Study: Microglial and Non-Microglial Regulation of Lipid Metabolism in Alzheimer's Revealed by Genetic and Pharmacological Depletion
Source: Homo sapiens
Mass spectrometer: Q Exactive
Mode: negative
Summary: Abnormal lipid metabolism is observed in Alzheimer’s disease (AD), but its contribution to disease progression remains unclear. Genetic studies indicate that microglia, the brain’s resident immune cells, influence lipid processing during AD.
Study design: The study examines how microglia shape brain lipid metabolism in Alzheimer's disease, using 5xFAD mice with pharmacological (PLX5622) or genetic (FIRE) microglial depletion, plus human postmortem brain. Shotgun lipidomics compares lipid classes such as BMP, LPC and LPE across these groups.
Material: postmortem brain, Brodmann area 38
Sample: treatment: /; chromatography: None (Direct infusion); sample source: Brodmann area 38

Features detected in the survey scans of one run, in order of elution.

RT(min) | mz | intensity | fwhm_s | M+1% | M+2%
1.37 | 723.450 | 4.4e4 | 7 | - | -
1.37 | 959.414 | 4.2e4 | 6 | - | -
1.38 | 858.651 | 5.4e4 | 4 | - | -
1.39 | 750.476 | 5.2e4 | 5 | - | -
1.40 | 753.010 | 6.2e4 | 6 | - | -
1.40 | 726.433 | 5.7e4 | 5 | - | -
1.40 | 901.536 | 4.8e4 | 6 | - | -
1.40 | 678.901 | 4.1e4 | 4 | - | -
1.41 | 577.450 | 6.9e4 | 7 | - | -
1.41 | 959.918 | 5.4e4 | 5 | - | -
1.41 | 856.923 | 5.1e4 | 4 | - | -
1.41 | 593.231 | 4.8e4 | 3 | - | -
1.42 | 890.575 | 5.8e4 | 7 | - | -
1.42 | 918.826 | 4.9e4 | 4 | - | -
1.43 | 842.498 | 4.7e4 | 7 | - | -
1.44 | 658.943 | 7.4e4 | 8 | - | -
1.44 | 724.940 | 4.7e4 | 7 | - | -
1.47 | 850.515 | 6.6e4 | 13 | - | -
1.47 | 821.546 | 5.7e4 | 5 | - | -
1.47 | 627.446 | 5.6e4 | 8 | - | -
1.47 | 565.342 | 4.8e4 | 6 | - | -
1.49 | 773.488 | 5.9e4 | 4 | - | -
1.49 | 908.529 | 5.3e4 | 5 | - | -
1.49 | 628.905 | 4.2e4 | 3 | - | -
1.50 | 878.489 | 8.9e4 | 9 | - | -
1.51 | 861.633 | 6.0e4 | 4 | - | -
1.52 | 957.780 | 6.3e4 | 7 | - | -
1.53 | 678.398 | 8.9e4 | 10 | - | -
1.53 | 709.364 | 8.0e4 | 3 | - | -
1.53 | 681.467 | 5.8e4 | 5 | - | -
1.53 | 769.527 | 5.4e4 | 5 | - | -
1.53 | 594.875 | 8.6e4 | 3 | - | -
1.53 | 556.312 | 8.3e4 | 3 | - | -
1.53 | 880.601 | 7.9e4 | 3 | - | -
1.53 | 647.611 | 7.7e4 | 9 | - | -
1.53 | 903.597 | 7.4e4 | 18 | - | -
1.53 | 673.387 | 5.5e4 | 2 | - | -
1.53 | 905.510 | 5.5e4 | 3 | - | -
1.54 | 783.531 | 8.6e4 | 23 | - | -
1.54 | 698.966 | 8.4e4 | 2 | - | -
1.54 | 734.966 | 8.1e4 | 12 | - | -
1.54 | 760.535 | 8.1e4 | 16 | - | -
1.54 | 809.662 | 8.0e4 | 4 | - | -
1.54 | 762.514 | 7.9e4 | 4 | - | -
1.55 | 724.522 | 6.1e4 | 4 | - | -
1.57 | 754.569 | 8.9e4 | 14 | - | -
1.57 | 773.546 | 8.5e4 | 13 | - | -
1.57 | 785.509 | 8.3e4 | 26 | - | -
1.57 | 870.550 | 8.0e4 | 13 | - | -
1.57 | 684.535 | 7.2e4 | 10 | - | -
1.57 | 855.494 | 6.5e4 | 6 | - | -
1.57 | 888.661 | 6.4e4 | 7 | - | -
1.57 | 842.498 | 6.3e4 | 6 | - | -
1.57 | 565.342 | 5.4e4 | 4 | - | -
1.58 | 867.924 | 6.6e4 | 8 | - | -
1.60 | 752.842 | 5.6e4 | 4 | - | -
1.63 | 630.954 | 9.0e4 | 13 | - | -
1.63 | 867.511 | 8.5e4 | 6 | - | -
1.63 | 595.883 | 7.4e4 | 10 | - | -
1.64 | 605.366 | 8.9e4 | 25 | - | -
1.64 | 871.563 | 8.8e4 | 4 | - | -
1.64 | 760.538 | 8.8e4 | 6 | - | -
1.64 | 770.499 | 8.7e4 | 7 | - | -
1.64 | 715.499 | 8.6e4 | 4 | - | -
1.64 | 833.923 | 8.4e4 | 5 | - | -
1.64 | 798.558 | 8.4e4 | 8 | - | -
1.64 | 606.874 | 8.2e4 | 5 | - | -
1.64 | 609.448 | 8.0e4 | 14 | - | -
1.64 | 918.826 | 7.9e4 | 20 | - | -
1.64 | 797.543 | 7.8e4 | 12 | - | -
1.64 | 741.010 | 7.6e4 | 6 | - | -
1.64 | 936.929 | 7.5e4 | 4 | - | -
1.64 | 880.505 | 7.4e4 | 4 | - | -
1.64 | 810.936 | 7.3e4 | 5 | - | -
1.64 | 844.555 | 7.0e4 | 26 | - | -
1.64 | 756.930 | 7.0e4 | 5 | - | -
1.64 | 762.514 | 6.6e4 | 4 | - | -
1.64 | 603.507 | 6.5e4 | 3 | - | -
1.64 | 593.867 | 6.2e4 | 7 | - | -
1.65 | 857.923 | 8.4e4 | 6 | - | -
1.65 | 556.312 | 8.2e4 | 7 | - | -
1.65 | 721.496 | 7.8e4 | 6 | - | -
1.65 | 651.943 | 7.7e4 | 6 | - | -
1.65 | 942.416 | 7.3e4 | 3 | - | -
1.65 | 974.822 | 6.5e4 | 9 | - | -
1.66 | 809.663 | 8.1e4 | 4 | - | -
1.66 | 843.509 | 7.1e4 | 16 | - | -
1.66 | 733.929 | 7.0e4 | 8 | - | -
1.67 | 622.952 | 7.2e4 | 10 | - | -
1.69 | 961.879 | 8.3e4 | 12 | - | -
1.71 | 827.556 | 8.9e4 | 14 | - | -
1.71 | 781.527 | 8.5e4 | 7 | - | -
1.71 | 729.557 | 8.3e4 | 6 | - | -
1.71 | 591.224 | 8.3e4 | 5 | - | -
1.71 | 992.411 | 8.3e4 | 23 | - | -
1.71 | 994.875 | 7.8e4 | 3 | - | -
1.71 | 783.926 | 7.3e4 | 10 | - | -
1.71 | 583.452 | 7.3e4 | 10 | - | -
1.71 | 847.637 | 6.2e4 | 6 | - | -
1.71 | 724.522 | 5.9e4 | 10 | - | -
1.72 | 764.004 | 8.8e4 | 9 | - | -
1.72 | 910.424 | 8.4e4 | 5 | - | -
1.72 | 585.447 | 8.4e4 | 13 | - | -
1.72 | 603.317 | 8.3e4 | 4 | - | -
1.72 | 957.915 | 7.4e4 | 12 | - | -
1.72 | 701.487 | 7.2e4 | 5 | - | -
1.72 | 794.525 | 6.6e4 | 5 | - | -
1.73 | 768.432 | 8.0e4 | 3 | - | -
1.73 | 760.940 | 7.7e4 | 15 | - | -
1.73 | 830.585 | 5.8e4 | 5 | - | -
1.74 | 618.373 | 8.2e4 | 10 | - | -
1.74 | 936.930 | 7.3e4 | 9 | - | -
1.74 | 868.943 | 6.9e4 | 7 | - | -
1.74 | 659.445 | 6.3e4 | 6 | - | -
1.74 | 726.365 | 8.9e4 | 7 | - | -
1.76 | 875.603 | 6.8e4 | 19 | - | -
1.77 | 934.934 | 4.8e4 | 6 | - | -
1.78 | 942.413 | 6.4e4 | 4 | - | -
1.78 | 810.937 | 6.4e4 | 5 | - | -
1.78 | 863.650 | 5.8e4 | 4 | - | -
1.79 | 594.373 | 6.4e4 | 4 | - | -
1.79 | 740.935 | 5.5e4 | 4 | - | -
1.80 | 678.398 | 7.2e4 | 6 | - | -
1.80 | 572.476 | 6.7e4 | 5 | - | -
1.80 | 967.916 | 5.7e4 | 3 | - | -
1.81 | 595.381 | 6.7e4 | 4 | - | -
1.81 | 709.365 | 5.5e4 | 9 | - | -
1.83 | 822.572 | 7.8e4 | 7 | - | -
1.84 | 578.909 | 5.6e4 | 4 | - | -
1.88 | 743.536 | 7.9e4 | 3 | - | -
1.88 | 976.776 | 7.1e4 | 10 | - | -
1.88 | 870.550 | 7.0e4 | 4 | - | -
1.88 | 974.822 | 6.8e4 | 12 | - | -
1.88 | 700.478 | 6.4e4 | 9 | - | -
1.88 | 603.318 | 6.0e4 | 3 | - | -
1.89 | 915.580 | 8.8e4 | 14 | - | -
1.89 | 785.510 | 8.7e4 | 3 | - | -
1.89 | 827.450 | 8.4e4 | 8 | - | -
1.89 | 816.526 | 7.4e4 | 9 | - | -
1.89 | 724.522 | 7.4e4 | 5 | - | -
1.89 | 756.511 | 6.8e4 | 8 | - | -
1.92 | 844.556 | 6.3e4 | 6 | - | -
1.93 | 651.943 | 6.8e4 | 3 | - | -
1.93 | 810.938 | 6.6e4 | 4 | - | -
1.93 | 957.915 | 6.3e4 | 4 | - | -
1.93 | 585.448 | 6.1e4 | 6 | - | -
1.94 | 833.923 | 8.4e4 | 6 | - | -
1.94 | 556.312 | 7.1e4 | 6 | - | -
1.94 | 819.530 | 6.7e4 | 10 | - | -
1.94 | 847.638 | 6.2e4 | 8 | - | -
1.94 | 850.515 | 6.2e4 | 4 | - | -
1.94 | 782.491 | 6.1e4 | 14 | - | -
1.94 | 798.558 | 8.1e4 | 5 | - | -
1.94 | 593.366 | 7.6e4 | 10 | - | -
1.94 | 880.506 | 6.8e4 | 6 | - | -
1.94 | 605.365 | 6.4e4 | 5 | - | -
1.94 | 819.484 | 5.8e4 | 4 | - | -
1.96 | 630.954 | 7.3e4 | 20 | - | -
1.97 | 976.921 | 8.7e4 | 7 | - | -
1.97 | 678.459 | 8.5e4 | 12 | - | -
1.97 | 797.543 | 7.8e4 | 5 | - | -
1.97 | 793.495 | 7.8e4 | 12 | - | -
1.97 | 753.556 | 7.4e4 | 11 | - | -
1.97 | 577.258 | 7.3e4 | 8 | - | -
1.97 | 600.488 | 7.2e4 | 7 | - | -
1.98 | 771.530 | 8.3e4 | 15 | - | -
1.98 | 578.269 | 8.3e4 | 15 | - | -
1.98 | 734.966 | 8.0e4 | 5 | - | -
1.98 | 750.476 | 7.4e4 | 12 | - | -
1.98 | 658.934 | 7.1e4 | 5 | - | -
1.99 | 773.546 | 8.5e4 | 6 | - | -
1.99 | 729.557 | 7.3e4 | 8 | - | -
1.99 | 922.648 | 6.6e4 | 5 | - | -
1.99 | 587.366 | 6.4e4 | 13 | - | -
1.99 | 711.897 | 6.2e4 | 6 | - | -
2.01 | 743.535 | 8.7e4 | 8 | - | -
2.01 | 745.551 | 6.9e4 | 6 | - | -
2.02 | 660.947 | 6.2e4 | 2 | - | -
2.03 | 993.416 | 8.3e4 | 3 | - | -
2.03 | 718.436 | 7.5e4 | 7 | - | -
2.04 | 677.443 | 7.7e4 | 7 | - | -
2.04 | 701.435 | 7.1e4 | 3 | - | -
2.04 | 827.450 | 6.6e4 | 4 | - | -
2.05 | 934.934 | 8.4e4 | 7 | - | -
2.05 | 740.935 | 8.2e4 | 14 | - | -
2.05 | 910.424 | 7.2e4 | 9 | - | -
2.05 | 798.558 | 6.9e4 | 4 | - | -
2.05 | 642.444 | 6.7e4 | 3 | - | -
2.05 | 857.923 | 6.4e4 | 3 | - | -
2.05 | 827.674 | 5.7e4 | 5 | - | -
2.05 | 844.554 | 5.5e4 | 7 | - | -
2.07 | 781.513 | 8.6e4 | 16 | - | -
2.07 | 563.518 | 6.9e4 | 6 | - | -
2.09 | 804.532 | 7.2e4 | 6 | - | -
2.10 | 810.936 | 6.6e4 | 4 | - | -
2.10 | 870.550 | 6.4e4 | 4 | - | -
2.11 | 974.822 | 7.6e4 | 3 | - | -
2.11 | 850.515 | 7.4e4 | 5 | - | -
2.11 | 854.576 | 6.9e4 | 9 | - | -
2.14 | 783.531 | 8.7e4 | 15 | - | -
2.15 | 710.966 | 8.9e4 | 19 | - | -
2.15 | 747.490 | 7.9e4 | 21 | - | -
2.15 | 820.541 | 6.8e4 | 4 | - | -
2.15 | 665.434 | 6.5e4 | 3 | - | -
2.15 | 568.446 | 5.8e4 | 8 | - | -
2.15 | 797.543 | 8.3e4 | 11 | - | -
2.15 | 625.949 | 8.0e4 | 5 | - | -
2.15 | 756.930 | 7.9e4 | 18 | - | -
2.15 | 860.427 | 7.3e4 | 8 | - | -
2.15 | 740.935 | 6.7e4 | 7 | - | -
2.15 | 880.937 | 6.6e4 | 5 | - | -
2.15 | 592.562 | 6.2e4 | 3 | - | -
2.15 | 572.476 | 6.0e4 | 5 | - | -
2.17 | 594.374 | 8.3e4 | 4 | - | -
2.18 | 678.458 | 7.8e4 | 5 | - | -
2.18 | 869.602 | 7.0e4 | 10 | - | -
2.19 | 771.530 | 8.7e4 | 4 | - | -
2.19 | 770.499 | 8.2e4 | 23 | - | -
2.19 | 578.270 | 6.9e4 | 8 | - | -
2.19 | 581.428 | 6.7e4 | 4 | - | -
2.19 | 809.663 | 6.7e4 | 3 | - | -
2.20 | 593.366 | 7.9e4 | 7 | - | -
2.21 | 760.981 | 8.8e4 | 5 | - | -
2.21 | 550.515 | 8.7e4 | 9 | - | -
2.21 | 878.887 | 8.5e4 | 13 | - | -
2.21 | 893.529 | 8.0e4 | 4 | - | -
2.21 | 816.525 | 7.5e4 | 9 | - | -
2.21 | 726.365 | 7.5e4 | 7 | - | -
2.21 | 593.947 | 6.8e4 | 8 | - | -
2.21 | 915.580 | 6.4e4 | 7 | - | -
2.21 | 830.584 | 6.1e4 | 4 | - | -
2.21 | 600.488 | 5.7e4 | 5 | - | -
2.22 | 783.926 | 8.3e4 | 14 | - | -
2.22 | 577.436 | 7.1e4 | 3 | - | -
2.22 | 919.665 | 8.9e4 | 12 | - | -
2.22 | 733.929 | 7.0e4 | 10 | - | -
2.23 | 585.447 | 8.4e4 | 10 | - | -
2.25 | 793.495 | 8.1e4 | 5 | - | -
2.25 | 871.562 | 6.7e4 | 16 | - | -
2.27 | 609.448 | 7.0e4 | 7 | - | -
2.27 | 595.381 | 6.6e4 | 4 | - | -
2.29 | 992.411 | 8.5e4 | 10 | - | -
2.29 | 824.570 | 7.9e4 | 12 | - | -
2.30 | 759.430 | 6.5e4 | 4 | - | -
2.31 | 699.974 | 8.2e4 | 16 | - | -
2.31 | 559.468 | 6.5e4 | 4 | - | -
2.31 | 567.530 | 6.3e4 | 6 | - | -
2.32 | 756.930 | 8.6e4 | 7 | - | -
2.32 | 874.924 | 8.1e4 | 9 | - | -
2.32 | 606.884 | 8.0e4 | 7 | - | -
2.32 | 587.497 | 8.0e4 | 6 | - | -
2.32 | 594.374 | 7.9e4 | 6 | - | -
2.32 | 863.605 | 7.8e4 | 15 | - | -
2.32 | 915.580 | 7.5e4 | 3 | - | -
2.32 | 827.673 | 6.9e4 | 9 | - | -
2.32 | 872.530 | 6.5e4 | 7 | - | -
2.32 | 880.601 | 6.4e4 | 6 | - | -
2.33 | 572.475 | 7.9e4 | 4 | - | -
2.33 | 556.312 | 7.5e4 | 12 | - | -
2.34 | 761.894 | 8.8e4 | 6 | - | -
2.34 | 563.518 | 6.7e4 | 5 | - | -
2.35 | 710.944 | 8.6e4 | 5 | - | -
2.35 | 781.528 | 8.5e4 | 14 | - | -
2.35 | 753.556 | 8.4e4 | 5 | - | -
2.35 | 855.494 | 6.9e4 | 5 | - | -
2.35 | 901.421 | 6.5e4 | 5 | - | -
2.35 | 593.404 | 6.2e4 | 7 | - | -
2.35 | 722.966 | 5.9e4 | 5 | - | -
2.35 | 809.663 | 8.7e4 | 6 | - | -
2.35 | 764.003 | 8.3e4 | 7 | - | -
2.35 | 729.557 | 8.3e4 | 16 | - | -
2.35 | 933.914 | 7.9e4 | 9 | - | -
2.35 | 672.875 | 7.4e4 | 7 | - | -
2.35 | 578.909 | 7.2e4 | 6 | - | -
2.35 | 893.529 | 6.8e4 | 7 | - | -
2.35 | 709.364 | 6.0e4 | 4 | - | -
2.36 | 678.459 | 8.5e4 | 9 | - | -
2.36 | 867.510 | 8.2e4 | 12 | - | -
2.36 | 711.898 | 7.8e4 | 4 | - | -
2.36 | 833.923 | 6.6e4 | 6 | - | -
2.37 | 938.824 | 8.0e4 | 10 | - | -
2.37 | 603.317 | 7.6e4 | 54 | - | -
2.37 | 863.649 | 7.1e4 | 4 | - | -
2.38 | 793.495 | 6.6e4 | 6 | - | -
2.39 | 677.442 | 7.9e4 | 3 | - | -
2.39 | 819.530 | 6.4e4 | 5 | - | -
2.39 | 784.933 | 5.9e4 | 4 | - | -
2.42 | 774.931 | 7.3e4 | 10 | - | -
2.42 | 780.582 | 5.9e4 | 15 | - | -
2.42 | 810.937 | 5.7e4 | 4 | - | -
2.42 | 860.586 | 8.9e4 | 11 | - | -
2.42 | 585.307 | 8.9e4 | 7 | - | -
2.42 | 885.587 | 7.6e4 | 7 | - | -
2.42 | 559.467 | 6.7e4 | 9 | - | -
2.43 | 738.954 | 8.4e4 | 41 | - | -
2.43 | 628.906 | 8.3e4 | 6 | - | -
2.43 | 591.224 | 6.3e4 | 15 | - | -
2.43 | 798.558 | 6.0e4 | 5 | - | -
2.43 | 668.440 | 5.5e4 | 5 | - | -
2.44 | 593.404 | 9.0e4 | 3 | - | -
2.44 | 830.585 | 7.8e4 | 10 | - | -
2.44 | 785.509 | 6.6e4 | 4 | - | -
2.44 | 827.451 | 6.5e4 | 3 | - | -
2.45 | 722.965 | 7.4e4 | 5 | - | -
2.45 | 810.432 | 7.0e4 | 15 | - | -
2.46 | 665.434 | 8.3e4 | 3 | - | -
2.46 | 900.919 | 7.2e4 | 12 | - | -
2.46 | 934.935 | 6.7e4 | 9 | - | -
2.46 | 893.529 | 6.3e4 | 5 | - | -
2.47 | 843.510 | 7.8e4 | 3 | - | -
2.47 | 990.916 | 7.5e4 | 14 | - | -
2.47 | 988.835 | 7.1e4 | 17 | - | -
2.47 | 761.894 | 6.7e4 | 5 | - | -
2.47 | 563.518 | 6.4e4 | 5 | - | -
2.48 | 734.966 | 8.8e4 | 5 | - | -
2.49 | 572.476 | 6.9e4 | 3 | - | -
2.49 | 556.312 | 6.2e4 | 6 | - | -
2.49 | 869.603 | 8.8e4 | 9 | - | -
2.49 | 676.437 | 7.1e4 | 9 | - | -
2.49 | 855.494 | 5.5e4 | 4 | - | -
2.53 | 833.923 | 7.0e4 | 6 | - | -
2.53 | 956.915 | 6.2e4 | 4 | - | -
2.54 | 724.426 | 5.0e4 | 7 | - | -
2.55 | 601.947 | 5.7e4 | 4 | - | -
2.56 | 722.966 | 7.1e4 | 8 | - | -
2.56 | 825.658 | 5.9e4 | 13 | - | -
2.56 | 983.838 | 5.8e4 | 4 | - | -
2.56 | 855.495 | 5.5e4 | 5 | - | -
2.56 | 592.562 | 8.8e4 | 14 | - | -
2.56 | 827.450 | 5.7e4 | 3 | - | -
2.57 | 959.917 | 8.1e4 | 6 | - | -
2.57 | 581.429 | 6.8e4 | 7 | - | -
2.57 | 992.411 | 6.5e4 | 5 | - | -
2.57 | 603.507 | 6.1e4 | 6 | - | -
2.57 | 768.539 | 6.0e4 | 5 | - | -
2.57 | 723.511 | 5.6e4 | 4 | - | -
2.57 | 785.510 | 5.3e4 | 6 | - | -
2.57 | 759.495 | 5.3e4 | 3 | - | -
2.58 | 841.923 | 8.0e4 | 4 | - | -
2.58 | 665.310 | 7.8e4 | 2 | - | -
2.58 | 934.934 | 7.4e4 | 10 | - | -
2.58 | 893.529 | 7.2e4 | 10 | - | -
2.58 | 678.458 | 7.2e4 | 3 | - | -
2.58 | 814.588 | 6.1e4 | 6 | - | -
2.58 | 650.937 | 5.8e4 | 4 | - | -
2.58 | 741.377 | 5.7e4 | 5 | - | -
2.58 | 911.883 | 4.7e4 | 4 | - | -
2.59 | 700.479 | 7.7e4 | 5 | 76 | -
2.59 | 854.575 | 7.3e4 | 4 | - | -
2.59 | 570.335 | 6.5e4 | 6 | - | -
2.59 | 581.365 | 5.5e4 | 4 | - | -
2.60 | 822.572 | 7.8e4 | 19 | - | -
2.60 | 586.226 | 5.3e4 | 5 | - | -
2.61 | 793.495 | 7.4e4 | 7 | - | -
2.61 | 734.935 | 6.2e4 | 4 | - | -
2.62 | 708.938 | 8.6e4 | 15 | - | -
2.62 | 938.824 | 7.9e4 | 7 | - | -
2.62 | 850.922 | 6.0e4 | 4 | - | -
2.63 | 678.459 | 8.3e4 | 7 | - | -
2.64 | 976.415 | 7.7e4 | 16 | - | -
2.65 | 722.464 | 7.5e4 | 5 | - | -
2.65 | 678.902 | 7.3e4 | 3 | - | -
2.65 | 884.594 | 6.1e4 | 12 | - | -
2.65 | 618.372 | 5.8e4 | 9 | - | -
2.65 | 903.598 | 5.3e4 | 17 | - | -
2.66 | 872.530 | 7.4e4 | 30 | - | -
2.66 | 863.650 | 6.9e4 | 21 | - | -
2.67 | 741.935 | 8.0e4 | 7 | - | -
2.67 | 816.525 | 7.5e4 | 25 | - | -
2.67 | 825.658 | 7.4e4 | 13 | - | -
2.67 | 856.563 | 7.2e4 | 15 | - | -
2.67 | 842.498 | 5.7e4 | 16 | - | -
2.68 | 976.776 | 8.0e4 | 14 | - | -
2.68 | 871.562 | 7.7e4 | 21 | - | -
2.68 | 863.607 | 7.0e4 | 9 | - | -
2.68 | 606.875 | 6.9e4 | 7 | - | -
2.68 | 581.366 | 6.9e4 | 9 | - | -
2.68 | 909.631 | 6.8e4 | 6 | - | -
2.68 | 974.912 | 6.2e4 | 5 | - | -
2.68 | 805.601 | 5.3e4 | 6 | - | -
2.69 | 766.509 | 7.7e4 | 12 | - | -
2.69 | 659.379 | 7.4e4 | 7 | - | -
2.69 | 810.937 | 7.1e4 | 5 | - | -
2.69 | 596.351 | 7.0e4 | 19 | - | -
2.69 | 709.364 | 6.6e4 | 3 | - | -
2.69 | 734.966 | 5.9e4 | 6 | - | -
2.70 | 878.489 | 7.1e4 | 15 | - | -
2.70 | 726.365 | 8.4e4 | 6 | - | -
2.70 | 741.010 | 5.5e4 | 7 | - | -
2.70 | 699.490 | 5.5e4 | 7 | - | -
2.71 | 867.510 | 7.3e4 | 12 | - | -
2.71 | 701.487 | 5.6e4 | 6 | - | -
2.72 | 804.531 | 8.8e4 | 6 | - | -
2.72 | 959.918 | 5.9e4 | 10 | - | -
2.72 | 901.536 | 5.2e4 | 6 | - | -
2.73 | 726.434 | 8.5e4 | 3 | - | -
2.73 | 685.584 | 6.0e4 | 12 | - | -
2.74 | 776.430 | 7.7e4 | 7 | - | -
2.75 | 698.464 | 5.7e4 | 4 | - | -
2.75 | 563.499 | 5.4e4 | 4 | - | -
